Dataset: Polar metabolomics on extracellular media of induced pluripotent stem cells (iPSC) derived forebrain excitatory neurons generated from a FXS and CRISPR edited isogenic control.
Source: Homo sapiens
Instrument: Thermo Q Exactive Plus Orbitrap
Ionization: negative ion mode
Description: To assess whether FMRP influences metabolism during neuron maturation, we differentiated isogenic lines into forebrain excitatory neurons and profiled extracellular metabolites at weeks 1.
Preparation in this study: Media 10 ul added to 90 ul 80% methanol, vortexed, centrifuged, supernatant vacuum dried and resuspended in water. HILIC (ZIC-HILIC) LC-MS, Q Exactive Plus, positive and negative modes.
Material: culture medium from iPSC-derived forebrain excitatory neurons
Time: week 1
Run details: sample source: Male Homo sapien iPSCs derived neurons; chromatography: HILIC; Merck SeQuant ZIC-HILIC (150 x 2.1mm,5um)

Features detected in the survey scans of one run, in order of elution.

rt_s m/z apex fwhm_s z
120 255.088 4.8e4 9 -
120 297.244 4.2e4 12 -
121 239.060 6.4e4 10 -
121 171.102 5.6e4 64 -
121 110.071 4.7e4 13 -
121 223.170 4.0e4 4 -
121 297.135 3.1e4 3 -
122 569.055 1.1e5 3 -
123 734.286 2.2e5 6 -
123 269.140 1.8e5 11 -
123 185.154 1.8e5 10 -
123 109.003 9.2e4 17 -
123 271.228 8.1e4 4 -
123 241.181 3.4e4 4 -
124 211.133 1.3e5 11 -
124 367.065 1.2e5 9 -
126 490.111 2.2e5 11 -
127 78.955 2.4e5 10 -
127 117.284 1.8e5 10 -
127 484.124 1.9e5 11 -
127 679.217 1.5e5 9 -
127 263.033 1.3e5 10 -
127 257.116 8.7e4 8 -
128 469.459 1.4e5 8 -
129 269.116 1.1e5 7 -
129 251.105 1.1e5 8 -
130 234.063 1.9e5 7 -
130 135.049 1.6e5 14 -
130 97.162 1.2e5 14 -
131 117.019 2.1e5 6 -
131 165.040 1.9e5 8 -
131 255.100 1.5e5 8 -
131 232.084 1.1e5 4 -
131 97.003 9.3e4 21 -
131 187.098 8.2e4 9 -
131 240.100 5.8e4 5 -
133 107.036 2.4e5 10 -
133 142.040 2.2e5 9 -
133 147.030 2.1e5 7 -
133 454.115 1.8e5 8 -
133 243.100 1.6e5 9 -
133 205.073 1.5e5 7 -
133 226.073 1.4e5 7 -
133 203.057 1.3e5 184 -
133 241.084 1.3e5 8 -
133 119.035 1.3e5 6 -
133 227.105 1.3e5 7 -
133 146.046 1.2e5 7 -
133 147.055 1.2e5 9 -
133 123.030 1.2e5 9 -
133 224.094 1.2e5 10 -
133 180.077 1.1e5 166 -
133 244.084 9.4e4 7 -
133 254.105 8.3e4 3 -
133 226.084 7.1e4 6 -
133 235.073 5.3e4 7 -
133 628.203 4.5e4 7 -
134 93.027 5.7e4 9 -
134 279.028 4.6e4 10 -
136 155.107 7.4e4 7 -
136 242.068 4.7e4 13 -
136 271.131 4.1e4 4 -
136 255.240 3.5e4 4 -
137 205.092 2.1e5 54 -
137 163.075 1.9e5 9 -
137 134.894 9.2e4 73 -
137 102.055 7.6e4 56 -
137 125.071 5.7e4 7 -
137 72.992 4.9e4 16 -
137 153.066 4.7e4 9 -
137 175.025 3.5e4 6 -
137 291.200 3.0e4 4 -
137 468.203 5.2e4 4 -
138 220.084 8.3e4 19 -
138 88.047 8.2e4 19 -
138 351.033 6.6e4 9 -
138 959.249 5.6e4 7 -
138 343.132 5.2e4 7 -
138 530.103 4.2e4 7 -
138 228.205 4.1e4 11 -
138 253.217 3.6e4 12 -
138 269.249 3.6e4 7 -
139 456.131 6.1e4 7 -
140 143.070 6.7e4 21 -
140 141.091 6.5e4 17 -
140 163.112 6.0e4 11 -
140 187.006 6.0e4 7 -
140 257.240 3.0e4 13 -
140 440.098 1.7e5 7 1
141 277.156 3.6e4 9 -
141 240.143 3.0e4 14 -
141 254.116 4.4e4 6 -
141 256.120 3.7e4 6 -
141 255.088 3.3e4 12 -
143 200.129 2.6e5 9 -
143 207.088 9.6e4 34 -
143 79.956 7.8e4 10 -
143 195.067 6.4e4 32 -
143 112.050 6.1e4 17 -
143 178.073 6.1e4 11 -
143 126.030 5.4e4 27 -
143 179.093 5.3e4 9 -
143 119.048 5.1e4 13 -
143 301.121 4.7e4 10 -
143 107.060 4.4e4 19 -
143 221.104 4.3e4 19 -
143 124.014 4.2e4 14 -
143 271.119 3.9e4 6 -
143 190.081 3.9e4 9 -
143 188.046 3.9e4 10 -
143 262.085 3.1e4 6 -
143 341.281 3.6e4 7 -
144 191.057 2.0e5 54 -
144 108.044 7.6e4 27 -
144 197.057 7.3e4 36 -
144 149.082 7.1e4 10 -
144 186.067 6.0e4 13 -
144 215.068 5.0e4 10 -
144 231.088 5.0e4 16 -
144 171.030 4.6e4 13 -
144 215.105 4.6e4 6 -
144 243.171 3.7e4 7 -
144 228.100 3.2e4 7 -
144 241.072 3.2e4 12 -
144 251.069 3.2e4 6 -
144 256.095 3.2e4 6 -
144 241.108 3.1e4 12 -
144 232.120 3.0e4 6 -
144 350.028 9.3e4 9 -
146 185.027 8.6e4 6 -
146 482.070 7.5e4 7 -
146 182.963 6.8e4 20 -
146 93.019 6.7e4 26 -
146 174.041 5.8e4 14 -
146 164.057 4.5e4 10 -
146 124.059 4.3e4 11 -
147 498.013 2.1e5 7 1
147 214.109 6.3e4 14 -
147 115.003 6.2e4 14 -
147 127.075 6.0e4 13 -
147 96.044 5.9e4 7 -
147 151.039 5.7e4 6 -
147 176.065 5.1e4 17 -
147 84.044 4.4e4 6 -
147 194.056 4.3e4 11 -
147 174.030 4.2e4 10 -
147 175.025 4.1e4 9 -
147 273.125 2.0e5 5 1
147 458.145 1.2e5 8 1
147 466.114 4.4e4 6 -
147 438.080 3.0e4 9 -
148 186.113 2.0e5 6 -
148 171.102 1.2e5 17 -
148 215.093 1.2e5 72 -
148 154.086 8.9e4 29 -
148 238.128 7.9e4 21 -
148 138.019 7.3e4 42 -
148 152.001 6.8e4 21 -
148 264.147 6.4e4 9 -
148 199.098 6.4e4 19 -
148 211.097 4.8e4 14 -
148 186.041 4.3e4 6 -
148 112.003 4.3e4 6 -
148 110.071 3.9e4 20 -
148 684.221 3.8e4 4 -
148 248.973 3.6e4 6 -
150 85.065 8.7e4 7 -
150 202.108 8.5e4 6 -
150 157.086 6.8e4 16 -
150 100.984 5.4e4 20 -
150 204.052 3.8e4 6 -
150 337.116 3.7e4 6 -
150 261.134 3.7e4 6 -
150 229.155 3.2e4 6 -
150 242.566 2.4e5 6 2
150 236.093 8.0e4 7 1
151 281.108 6.6e4 9 -
151 180.041 4.7e4 14 -
151 280.095 4.1e4 20 -
153 117.909 1.7e5 11 -
153 116.910 7.2e4 9 -
153 90.970 5.8e4 9 -
153 168.041 5.5e4 17 -
153 194.905 5.0e4 6 -
153 109.051 4.6e4 13 -
154 146.024 9.8e4 213 -
154 100.998 8.3e4 22 -
154 153.041 7.2e4 11 -
154 139.014 6.4e4 34 -
154 124.039 5.3e4 39 -
154 139.006 4.5e4 11 -
154 254.080 3.6e4 4 -
154 221.068 3.5e4 7 -
154 275.105 3.2e4 7 -
154 260.079 2.9e4 4 -
156 166.887 1.7e5 13 -
156 151.061 1.5e5 167 -
156 226.891 9.6e4 13 -
156 84.019 9.4e4 52 -
156 150.041 6.7e4 10 -
